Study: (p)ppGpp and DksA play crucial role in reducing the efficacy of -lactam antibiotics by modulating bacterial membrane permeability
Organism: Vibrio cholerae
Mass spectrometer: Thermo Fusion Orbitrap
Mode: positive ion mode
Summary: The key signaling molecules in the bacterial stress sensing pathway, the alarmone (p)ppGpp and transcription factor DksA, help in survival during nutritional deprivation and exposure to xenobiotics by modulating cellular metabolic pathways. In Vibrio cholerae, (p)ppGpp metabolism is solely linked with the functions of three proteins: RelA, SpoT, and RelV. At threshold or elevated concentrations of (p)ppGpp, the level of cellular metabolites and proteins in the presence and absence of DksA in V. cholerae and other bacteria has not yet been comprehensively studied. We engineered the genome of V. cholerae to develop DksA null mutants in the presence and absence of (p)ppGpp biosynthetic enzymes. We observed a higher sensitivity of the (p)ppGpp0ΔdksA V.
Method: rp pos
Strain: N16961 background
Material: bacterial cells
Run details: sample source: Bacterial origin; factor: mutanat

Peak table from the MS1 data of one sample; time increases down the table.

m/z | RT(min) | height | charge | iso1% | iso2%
129.052 | 1.73 | 1.3e4 | - | - | -
433.279 | 1.73 | 1.2e4 | - | - | -
296.064 | 1.73 | 1.1e4 | - | - | -
419.263 | 1.73 | 1.0e4 | - | - | -
311.040 | 1.73 | 7.4e3 | - | - | -
182.104 | 1.73 | 5.2e3 | - | - | -
146.938 | 1.73 | 4.8e3 | - | - | -
74.068 | 1.73 | 4.6e3 | - | - | -
450.019 | 1.73 | 3.8e3 | - | - | -
224.114 | 1.73 | 3.5e3 | - | - | -
177.007 | 1.73 | 3.1e3 | - | - | -
253.180 | 1.73 | 3.0e3 | - | - | -
207.211 | 1.73 | 2.9e3 | - | - | -
229.180 | 1.73 | 2.9e3 | - | - | -
116.986 | 1.76 | 2.9e4 | - | - | -
220.998 | 1.76 | 7.2e3 | - | - | -
421.322 | 1.76 | 6.6e3 | - | - | -
344.091 | 1.76 | 6.3e3 | - | - | -
126.055 | 1.76 | 5.8e3 | - | - | -
177.992 | 1.76 | 5.2e3 | - | - | -
617.198 | 1.76 | 3.5e3 | - | - | -
113.023 | 1.76 | 3.3e3 | - | - | -
197.115 | 1.76 | 2.9e3 | - | - | -
180.088 | 1.79 | 2.5e4 | - | - | -
86.105 | 1.79 | 4.5e3 | - | - | -
181.029 | 1.79 | 4.2e3 | - | - | -
206.067 | 1.79 | 3.2e3 | - | - | -
152.032 | 1.82 | 2.3e4 | - | - | -
163.062 | 1.82 | 1.6e4 | - | - | -
246.145 | 1.82 | 6.9e3 | - | - | -
131.107 | 1.82 | 4.7e3 | - | - | -
609.093 | 1.82 | 4.5e3 | - | - | -
392.288 | 1.82 | 4.4e3 | - | - | -
191.179 | 1.82 | 3.3e3 | - | - | -
164.948 | 1.84 | 7.6e3 | - | - | -
223.160 | 1.84 | 6.3e3 | - | - | -
297.279 | 1.84 | 4.7e3 | - | - | -
161.970 | 1.84 | 3.9e3 | - | - | -
250.201 | 1.84 | 3.8e3 | - | - | -
115.050 | 1.84 | 3.7e3 | - | - | -
242.220 | 1.84 | 3.5e3 | - | - | -
289.237 | 1.84 | 3.4e3 | - | - | -
141.055 | 1.84 | 2.7e3 | - | - | -
130.965 | 1.87 | 1.6e4 | - | - | -
162.058 | 1.87 | 1.5e4 | - | - | -
184.058 | 1.87 | 1.2e4 | - | - | -
141.091 | 1.87 | 1.0e4 | - | - | -
149.045 | 1.87 | 9.4e3 | - | - | -
369.352 | 1.87 | 5.6e3 | - | - | -
313.274 | 1.87 | 5.3e3 | - | - | -
375.095 | 1.90 | 1.4e4 | - | - | -
253.216 | 1.90 | 9.0e3 | - | - | -
233.113 | 1.90 | 8.2e3 | - | - | -
163.940 | 1.90 | 6.6e3 | - | - | -
179.106 | 1.90 | 6.2e3 | - | - | -
165.164 | 1.90 | 5.7e3 | - | - | -
302.172 | 1.90 | 3.7e3 | - | - | -
166.072 | 1.93 | 1.2e4 | - | - | -
197.190 | 1.93 | 9.0e3 | - | - | -
183.101 | 1.93 | 8.6e3 | - | - | -
265.253 | 1.93 | 6.8e3 | - | - | -
189.001 | 1.93 | 5.1e3 | - | - | -
214.090 | 1.93 | 4.5e3 | - | - | -
278.183 | 1.93 | 4.1e3 | - | - | -
376.039 | 1.93 | 3.7e3 | - | - | -
150.006 | 1.93 | 3.3e3 | - | - | -
465.128 | 1.93 | 3.1e3 | - | - | -
652.053 | 1.93 | 2.9e3 | - | - | -
158.154 | 1.96 | 2.9e4 | - | - | -
249.185 | 1.96 | 1.7e4 | - | - | -
157.159 | 1.96 | 1.6e4 | - | - | -
149.096 | 1.96 | 6.7e3 | - | - | -
166.094 | 1.96 | 6.4e3 | - | - | -
103.039 | 1.96 | 4.9e3 | - | - | -
442.301 | 1.96 | 4.4e3 | - | - | -
179.179 | 1.96 | 4.1e3 | - | - | -
263.249 | 1.96 | 3.9e3 | - | - | -
383.168 | 1.96 | 3.8e3 | - | - | -
281.051 | 1.99 | 1.1e4 | - | - | -
223.160 | 1.99 | 7.1e3 | - | - | -
200.176 | 1.99 | 6.7e3 | - | - | -
520.139 | 1.99 | 3.2e3 | - | - | -
125.071 | 1.99 | 2.8e3 | - | - | -
270.014 | 2.02 | 2.5e4 | - | - | -
139.148 | 2.02 | 1.2e4 | - | - | -
280.058 | 2.02 | 8.7e3 | - | - | -
291.996 | 2.02 | 5.5e3 | - | - | -
237.185 | 2.02 | 4.9e3 | - | - | -
455.407 | 2.02 | 4.9e3 | - | - | -
286.282 | 2.02 | 4.6e3 | - | - | -
203.143 | 2.02 | 4.1e3 | - | - | -
70.065 | 2.02 | 4.1e3 | - | - | -
203.164 | 2.02 | 3.8e3 | - | - | -
81.045 | 2.02 | 3.6e3 | - | - | -
164.985 | 2.02 | 3.5e3 | - | - | -
122.089 | 2.02 | 3.1e3 | - | - | -
477.147 | 2.02 | 3.0e3 | - | - | -
87.044 | 2.05 | 1.7e4 | - | - | -
170.081 | 2.05 | 1.3e4 | - | - | -
354.057 | 2.05 | 1.2e4 | - | - | -
139.050 | 2.05 | 8.0e3 | - | - | -
556.138 | 2.05 | 7.5e3 | - | - | -
248.967 | 2.05 | 5.8e3 | - | - | -
163.148 | 2.05 | 5.5e3 | - | - | -
184.144 | 2.05 | 5.3e3 | - | - | -
203.107 | 2.05 | 4.6e3 | - | - | -
224.067 | 2.08 | 1.3e4 | - | - | -
163.112 | 2.08 | 9.9e3 | - | - | -
241.253 | 2.08 | 5.4e3 | - | - | -
250.188 | 2.08 | 4.6e3 | - | - | -
201.112 | 2.08 | 3.6e3 | - | - | -
410.123 | 2.08 | 3.4e3 | - | - | -
359.316 | 2.08 | 3.2e3 | - | - | -
212.053 | 2.11 | 1.1e4 | - | - | -
190.071 | 2.11 | 9.5e3 | - | - | -
203.086 | 2.14 | 1.6e4 | - | - | -
141.091 | 2.14 | 1.1e4 | - | - | -
159.138 | 2.14 | 1.0e4 | - | - | -
193.122 | 2.14 | 6.8e3 | - | - | -
357.212 | 2.14 | 5.0e3 | - | - | -
100.112 | 2.14 | 3.9e3 | - | - | -
113.019 | 2.14 | 3.8e3 | - | - | -
162.998 | 2.17 | 3.1e4 | - | - | -
174.991 | 2.17 | 2.3e4 | - | - | -
311.055 | 2.17 | 2.3e4 | - | - | -
297.040 | 2.17 | 2.2e4 | - | - | -
307.983 | 2.17 | 1.7e4 | - | - | -
187.009 | 2.17 | 1.4e4 | - | - | -
249.977 | 2.17 | 1.2e4 | - | - | -
73.029 | 2.17 | 9.1e3 | - | - | -
183.101 | 2.17 | 8.9e3 | - | - | -
373.190 | 2.17 | 8.0e3 | - | - | -
71.049 | 2.17 | 7.8e3 | - | - | -
372.985 | 2.17 | 7.6e3 | - | - | -
205.019 | 2.17 | 7.1e3 | - | - | -
227.164 | 2.17 | 4.1e3 | - | - | -
161.117 | 2.17 | 3.3e3 | - | - | -
290.980 | 2.20 | 3.0e4 | - | - | -
279.029 | 2.20 | 2.7e4 | - | - | -
115.039 | 2.20 | 2.5e4 | - | - | -
218.959 | 2.20 | 2.1e4 | - | - | -
207.008 | 2.20 | 2.0e4 | - | - | -
281.024 | 2.20 | 1.7e4 | - | - | -
321.998 | 2.20 | 1.6e4 | - | - | -
97.065 | 2.20 | 1.3e4 | - | - | -
296.989 | 2.20 | 1.3e4 | - | - | -
221.024 | 2.20 | 1.2e4 | - | - | -
119.034 | 2.20 | 1.1e4 | - | - | -
415.016 | 2.20 | 1.1e4 | - | - | -
220.997 | 2.20 | 1.0e4 | - | - | -
118.069 | 2.20 | 6.8e3 | - | - | -
193.002 | 2.20 | 6.7e3 | - | - | -
235.961 | 2.20 | 6.7e3 | - | - | -
156.981 | 2.20 | 5.5e3 | - | - | -
179.013 | 2.20 | 5.2e3 | - | - | -
179.107 | 2.20 | 5.2e3 | - | - | -
208.930 | 2.20 | 5.0e3 | - | - | -
239.034 | 2.20 | 5.0e3 | - | - | -
155.070 | 2.20 | 4.8e3 | - | - | -
194.162 | 2.20 | 4.7e3 | - | - | -
405.207 | 2.20 | 4.4e3 | - | - | -
378.989 | 2.20 | 4.3e3 | - | - | -
228.030 | 2.20 | 4.3e3 | - | - | -
375.102 | 2.20 | 4.2e3 | - | - | -
324.988 | 2.20 | 3.3e3 | - | - | -
267.232 | 2.20 | 2.9e3 | - | - | -
246.097 | 2.23 | 1.3e4 | - | - | -
199.206 | 2.23 | 1.3e4 | - | - | -
264.108 | 2.23 | 1.2e4 | - | - | -
256.990 | 2.23 | 7.3e3 | - | - | -
203.081 | 2.23 | 6.5e3 | - | - | -
491.217 | 2.23 | 5.6e3 | - | - | -
159.113 | 2.23 | 4.5e3 | - | - | -
136.120 | 2.23 | 4.0e3 | - | - | -
112.084 | 2.23 | 3.5e3 | - | - | -
270.251 | 2.23 | 3.5e3 | - | - | -
131.070 | 2.26 | 4.7e3 | - | - | -
211.133 | 2.26 | 4.1e3 | - | - | -
349.074 | 2.26 | 4.0e3 | - | - | -
100.039 | 2.26 | 3.9e3 | - | - | -
143.997 | 2.26 | 3.8e3 | - | - | -
329.006 | 2.26 | 3.8e3 | - | - | -
147.014 | 2.26 | 3.4e3 | - | - | -
243.196 | 2.26 | 3.3e3 | - | - | -
70.065 | 2.26 | 3.2e3 | - | - | -
278.573 | 2.29 | 2.4e4 | 2 | 22 | -
135.081 | 2.29 | 1.9e4 | - | - | -
133.101 | 2.29 | 1.2e4 | - | - | -
227.237 | 2.29 | 1.1e4 | - | - | -
132.998 | 2.29 | 8.5e3 | - | - | -
135.945 | 2.29 | 6.9e3 | - | - | -
201.185 | 2.29 | 5.3e3 | - | - | -
272.267 | 2.29 | 5.1e3 | - | - | -
469.099 | 2.29 | 4.6e3 | - | - | -
163.075 | 2.29 | 2.9e3 | - | - | -
86.993 | 2.32 | 1.5e4 | - | - | -
185.190 | 2.32 | 1.1e4 | - | - | -
163.018 | 2.32 | 7.0e3 | - | - | -
214.090 | 2.32 | 5.3e3 | - | - | -
84.081 | 2.32 | 5.1e3 | - | - | -
348.070 | 2.35 | 2.4e4 | - | - | -
269.161 | 2.35 | 8.9e3 | - | - | -
223.160 | 2.35 | 7.4e3 | - | - | -
302.172 | 2.35 | 6.1e3 | - | - | -
117.102 | 2.35 | 4.4e3 | - | - | -
292.220 | 2.35 | 3.3e3 | - | - | -
199.133 | 2.38 | 4.7e3 | - | - | -
113.023 | 2.38 | 3.8e3 | - | - | -
176.985 | 2.38 | 3.8e3 | - | - | -
321.319 | 2.38 | 3.8e3 | - | - | -
130.965 | 2.41 | 1.5e4 | - | - | -
239.237 | 2.41 | 5.6e3 | - | - | -
189.001 | 2.41 | 4.6e3 | - | - | -
161.096 | 2.41 | 4.5e3 | - | - | -
207.211 | 2.41 | 4.3e3 | - | - | -
197.115 | 2.41 | 3.3e3 | - | - | -
113.035 | 2.43 | 1.7e4 | - | - | -
313.214 | 2.43 | 4.5e3 | - | - | -
129.066 | 2.43 | 4.4e3 | - | - | -
241.253 | 2.43 | 4.2e3 | - | - | -
286.282 | 2.43 | 3.0e3 | - | - | -
266.978 | 2.43 | 3.0e3 | - | - | -
183.102 | 2.46 | 8.8e3 | - | - | -
245.077 | 2.46 | 8.3e3 | - | - | -
75.081 | 2.46 | 6.9e3 | - | - | -
146.081 | 2.46 | 5.9e3 | - | - | -
93.013 | 2.46 | 5.2e3 | - | - | -
175.148 | 2.46 | 5.0e3 | - | - | -
174.076 | 2.46 | 4.6e3 | - | - | -
520.139 | 2.46 | 4.5e3 | - | - | -
81.045 | 2.46 | 4.1e3 | - | - | -
120.020 | 2.46 | 3.8e3 | - | - | -
231.196 | 2.46 | 3.7e3 | - | - | -
465.128 | 2.46 | 3.4e3 | - | - | -
91.054 | 2.46 | 3.2e3 | - | - | -
222.113 | 2.46 | 3.1e3 | - | - | -
267.232 | 2.46 | 2.9e3 | - | - | -
153.034 | 2.46 | 2.8e3 | - | - | -
110.060 | 2.46 | 2.4e3 | - | - | -
267.059 | 2.49 | 1.0e4 | - | - | -
106.992 | 2.49 | 1.0e4 | - | - | -
227.938 | 2.49 | 8.4e3 | - | - | -
179.107 | 2.49 | 6.2e3 | - | - | -
167.972 | 2.49 | 5.6e3 | - | - | -
237.184 | 2.49 | 4.3e3 | - | - | -
234.952 | 2.49 | 3.9e3 | - | - | -
226.159 | 2.49 | 3.7e3 | - | - | -
107.951 | 2.49 | 3.2e3 | - | - | -
149.961 | 2.52 | 2.7e4 | - | - | -
136.076 | 2.52 | 2.4e4 | - | - | -
177.956 | 2.52 | 1.6e4 | - | - | -
285.279 | 2.52 | 1.5e4 | - | - | -
225.043 | 2.52 | 6.5e3 | - | - | -
131.107 | 2.52 | 6.4e3 | - | - | -
213.149 | 2.52 | 5.4e3 | - | - | -
464.131 | 2.52 | 5.1e3 | - | - | -
117.055 | 2.52 | 4.8e3 | - | - | -
404.127 | 2.52 | 3.9e3 | - | - | -
226.045 | 2.52 | 3.7e3 | - | - | -
241.205 | 2.52 | 3.6e3 | - | - | -
173.080 | 2.52 | 3.3e3 | - | - | -
240.205 | 2.52 | 3.0e3 | - | - | -
123.044 | 2.55 | 8.2e3 | - | - | -
107.049 | 2.55 | 7.6e3 | - | - | -
79.054 | 2.55 | 7.5e3 | - | - | -
137.060 | 2.55 | 7.2e3 | - | - | -
95.049 | 2.55 | 3.9e3 | - | - | -
306.243 | 2.55 | 3.8e3 | - | - | -
115.050 | 2.55 | 3.2e3 | - | - | -
196.178 | 2.55 | 2.9e3 | - | - | -
115.112 | 2.58 | 2.2e4 | - | - | -
130.965 | 2.58 | 1.6e4 | - | - | -
229.216 | 2.58 | 9.3e3 | - | - | -
96.089 | 2.58 | 4.5e3 | - | - | -
128.107 | 2.58 | 4.4e3 | - | - | -
278.233 | 2.58 | 4.2e3 | - | - | -
175.111 | 2.58 | 4.1e3 | - | - | -
280.097 | 2.58 | 3.9e3 | - | - | -
203.059 | 2.58 | 3.2e3 | - | - | -
122.068 | 2.61 | 8.1e3 | - | - | -
154.084 | 2.61 | 6.2e3 | - | - | -
115.039 | 2.61 | 5.0e3 | - | - | -
172.141 | 2.61 | 4.9e3 | - | - | -
166.986 | 2.61 | 4.7e3 | - | - | -
301.059 | 2.61 | 4.2e3 | - | - | -
153.054 | 2.61 | 3.4e3 | - | - | -
279.272 | 2.61 | 3.0e3 | - | - | -
75.044 | 2.64 | 2.2e4 | - | - | -
99.117 | 2.64 | 1.7e4 | - | - | -
136.953 | 2.64 | 1.2e4 | - | - | -
141.091 | 2.64 | 1.1e4 | - | - | -
125.003 | 2.64 | 8.8e3 | - | - | -
143.118 | 2.64 | 7.7e3 | - | - | -
184.969 | 2.64 | 7.1e3 | - | - | -
97.008 | 2.64 | 6.8e3 | - | - | -
281.248 | 2.64 | 5.4e3 | - | - | -
594.158 | 2.64 | 4.2e3 | - | - | -
155.134 | 2.64 | 3.6e3 | - | - | -
362.139 | 2.64 | 3.4e3 | - | - | -
105.935 | 2.64 | 2.9e3 | - | - | -
179.179 | 2.64 | 2.8e3 | - | - | -
120.981 | 2.67 | 2.4e4 | - | - | -
152.997 | 2.67 | 1.1e4 | - | - | -
211.206 | 2.67 | 6.5e3 | - | - | -
100.039 | 2.67 | 4.5e3 | - | - | -
139.139 | 2.67 | 4.2e3 | - | - | -
219.211 | 2.67 | 3.8e3 | - | - | -
175.112 | 2.67 | 3.2e3 | - | - | -
77.060 | 2.70 | 8.3e3 | - | - | -
191.179 | 2.70 | 3.9e3 | - | - | -
194.147 | 2.70 | 3.7e3 | - | - | -
124.039 | 2.73 | 2.8e4 | - | - | -
118.943 | 2.73 | 2.4e4 | - | - | -
105.003 | 2.73 | 2.3e4 | 1 | 15 | -
134.987 | 2.73 | 1.4e4 | - | - | -
274.176 | 2.73 | 1.1e4 | - | - | -
205.064 | 2.73 | 5.5e3 | - | - | -
223.160 | 2.73 | 4.6e3 | - | - | -
187.169 | 2.73 | 4.6e3 | - | - | -
431.086 | 2.73 | 4.5e3 | - | - | -
84.081 | 2.73 | 4.5e3 | - | - | -
181.029 | 2.73 | 4.3e3 | - | - | -
104.079 | 2.73 | 4.3e3 | - | - | -
177.127 | 2.73 | 4.2e3 | - | - | -
469.099 | 2.73 | 4.2e3 | - | - | -
236.209 | 2.73 | 4.1e3 | - | - | -
101.023 | 2.73 | 3.2e3 | - | - | -
133.101 | 2.76 | 9.4e3 | - | - | -
239.095 | 2.76 | 7.3e3 | - | - | -
431.068 | 2.76 | 6.9e3 | - | - | -
430.089 | 2.76 | 6.3e3 | - | - | -
185.165 | 2.76 | 5.9e3 | - | - | -
143.082 | 2.76 | 5.0e3 | - | - | -
260.197 | 2.76 | 4.8e3 | - | - | -
237.184 | 2.76 | 4.7e3 | - | - | -
115.038 | 2.76 | 4.6e3 | - | - | -
103.039 | 2.76 | 4.0e3 | - | - | -
217.159 | 2.76 | 3.4e3 | - | - | -
95.060 | 2.76 | 2.9e3 | - | - | -
167.055 | 2.79 | 1.2e4 | - | - | -
90.063 | 2.79 | 4.9e3 | - | - | -
289.237 | 2.79 | 3.3e3 | - | - | -
195.100 | 2.79 | 2.9e3 | - | - | -
356.069 | 2.82 | 9.9e3 | - | - | -
125.133 | 2.82 | 8.0e3 | - | - | -
107.001 | 2.82 | 5.5e3 | - | - | -
118.094 | 2.82 | 4.0e3 | - | - | -
286.282 | 2.82 | 4.0e3 | - | - | -
163.075 | 2.82 | 2.8e3 | - | - | -
130.965 | 2.85 | 1.4e4 | - | - | -
406.353 | 2.85 | 1.3e4 | - | - | -
154.084 | 2.85 | 1.3e4 | - | - | -
392.337 | 2.85 | 9.4e3 | - | - | -
225.221 | 2.85 | 8.7e3 | - | - | -
299.100 | 2.85 | 8.1e3 | - | - | -
213.123 | 2.85 | 5.5e3 | - | - | -
242.220 | 2.85 | 3.7e3 | - | - | -
117.102 | 2.85 | 3.7e3 | - | - | -
176.038 | 2.88 | 1.5e4 | - | - | -
299.295 | 2.88 | 8.3e3 | - | - | -
239.149 | 2.88 | 4.6e3 | - | - | -
151.975 | 2.88 | 4.3e3 | - | - | -
247.129 | 2.88 | 3.4e3 | - | - | -
236.173 | 2.88 | 3.1e3 | - | - | -
206.198 | 2.88 | 3.0e3 | - | - | -
207.137 | 2.88 | 2.6e3 | - | - | -
82.073 | 2.91 | 1.3e4 | - | - | -
225.196 | 2.91 | 5.8e3 | - | - | -
115.039 | 2.91 | 5.1e3 | - | - | -
91.054 | 2.91 | 4.4e3 | - | - | -
260.161 | 2.91 | 4.4e3 | - | - | -
145.035 | 2.91 | 2.8e3 | - | - | -
151.148 | 2.94 | 9.5e3 | - | - | -
70.065 | 2.94 | 3.4e3 | - | - | -
233.190 | 2.94 | 3.0e3 | - | - | -
144.110 | 2.94 | 2.8e3 | - | - | -
299.079 | 2.97 | 1.6e4 | - | - | -
93.070 | 2.97 | 8.2e3 | - | - | -
108.081 | 2.97 | 6.8e3 | - | - | -
308.583 | 2.97 | 6.3e3 | - | - | -
230.186 | 2.97 | 5.2e3 | - | - | -
179.106 | 2.97 | 3.9e3 | - | - | -
128.107 | 2.97 | 3.7e3 | - | - | -
281.074 | 3.00 | 1.9e4 | - | - | -
463.131 | 3.00 | 1.5e4 | - | - | -
203.107 | 3.00 | 4.8e3 | - | - | -
345.046 | 3.00 | 4.4e3 | - | - | -
465.128 | 3.00 | 3.6e3 | - | - | -
173.081 | 3.00 | 2.9e3 | - | - | -
141.091 | 3.03 | 1.1e4 | - | - | -
258.251 | 3.03 | 5.4e3 | - | - | -
97.029 | 3.03 | 4.2e3 | - | - | -
352.091 | 3.03 | 3.1e3 | - | - | -
166.072 | 3.05 | 1.6e4 | - | - | -
672.179 | 3.05 | 1.1e4 | - | - | -
86.105 | 3.05 | 6.1e3 | - | - | -
392.288 | 3.05 | 4.3e3 | - | - | -
667.079 | 3.05 | 3.6e3 | - | - | -
146.974 | 3.05 | 3.0e3 | - | - | -
308.081 | 3.08 | 2.9e4 | - | - | -
